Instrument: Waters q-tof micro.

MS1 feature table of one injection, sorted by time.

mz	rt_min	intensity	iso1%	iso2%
202.215	9.39	5.5e2	-	-
498.903	9.40	6.2e2	-	-
220.935	9.40	6.2e2	-	-
233.918	9.40	5.1e2	-	-
130.967	9.40	5.9e2	-	-
340.360	9.40	4.5e2	-	-
181.044	9.40	6.9e2	-	-
584.478	9.40	4.6e2	-	-
157.049	9.40	4.6e2	-	-
701.407	9.41	9.9e2	-	-
614.493	9.41	5.3e2	-	-
321.311	9.41	5.1e2	-	-
279.093	9.41	9.7e2	-	-
242.925	9.41	7.7e2	-	-
393.295	9.41	5.9e2	-	-
309.276	9.41	5.1e2	-	-
702.872	9.41	4.9e2	-	-
570.454	9.41	9.2e2	-	-
240.236	9.41	5.8e2	-	-
162.011	9.41	4.8e2	-	-
393.300	9.42	7.4e2	-	-
686.445	9.42	5.8e2	-	-
185.118	9.42	5.4e2	-	-
413.262	9.42	5.1e2	-	-
665.456	9.42	6.8e2	-	-
707.498	9.43	9.3e2	-	-
570.461	9.43	6.6e2	-	-
512.417	9.43	5.7e2	-	-
556.437	9.43	5.2e2	-	-
701.403	9.43	1.0e3	-	-
133.067	9.43	7.8e2	-	-
369.350	9.43	6.0e2	-	-
468.393	9.43	5.8e2	-	-
566.883	9.43	5.4e2	-	-
217.103	9.44	6.1e2	-	-
377.327	9.44	5.4e2	-	-
166.013	9.44	5.2e2	-	-
195.125	9.45	1.2e3	-	-
339.344	9.45	8.7e2	-	-
327.201	9.45	6.5e2	-	-
665.454	9.45	6.0e2	-	-
129.056	9.45	5.0e2	-	-
685.434	9.45	1.1e3	-	-
496.417	9.45	5.1e2	-	-
162.007	9.45	4.7e2	-	-
321.315	9.46	4.9e2	-	-
498.907	9.46	4.7e2	-	-
736.542	9.46	4.7e2	-	-
369.348	9.46	4.5e2	-	-
377.321	9.46	6.2e2	-	-
327.382	9.46	5.5e2	-	-
255.953	9.46	5.1e2	-	-
166.011	9.46	5.0e2	-	-
686.436	9.46	7.7e2	-	-
498.898	9.46	5.1e2	-	-
526.436	9.47	9.9e2	-	-
133.070	9.47	7.7e2	-	-
512.414	9.47	6.5e2	-	-
566.894	9.47	4.8e2	-	-
217.104	9.48	5.3e2	-	-
421.359	9.48	5.0e2	-	-
165.019	9.48	6.2e2	-	-
708.511	9.48	1.2e3	-	-
102.091	9.48	6.8e2	-	-
304.300	9.48	5.4e2	-	-
162.010	9.48	4.7e2	-	-
614.482	9.49	6.6e2	-	-
128.954	9.49	6.0e2	-	-
685.442	9.50	1.2e3	-	-
241.004	9.50	6.3e2	-	-
556.445	9.51	5.8e2	-	-
685.430	9.52	1.2e3	-	-
243.941	9.52	6.5e2	-	-
186.235	9.52	6.4e2	-	-
111.091	9.52	5.5e2	-	-
327.196	9.52	5.2e2	-	-
482.401	9.53	9.1e2	-	-
468.394	9.53	6.0e2	-	-
146.980	9.53	5.3e2	-	-
233.916	9.53	4.8e2	-	-
192.888	9.54	6.9e2	-	-
447.904	9.54	6.3e2	-	-
496.416	9.54	5.5e2	-	-
221.118	9.54	5.0e2	-	-
133.069	9.54	8.9e2	-	-
279.095	9.54	8.0e2	-	-
327.203	9.54	7.0e2	-	-
164.143	9.54	6.3e2	-	-
165.018	9.54	4.8e2	-	-
105.954	9.55	7.7e2	-	-
220.934	9.55	6.2e2	-	-
376.319	9.55	6.1e2	-	-
838.846	9.55	5.2e2	-	-
363.314	9.55	5.5e2	-	-
600.466	9.55	5.4e2	-	-
566.884	9.55	4.9e2	-	-
736.552	9.55	4.8e2	-	-
614.484	9.55	4.6e2	-	-
526.429	9.56	6.9e2	-	-
570.452	9.56	5.8e2	-	-
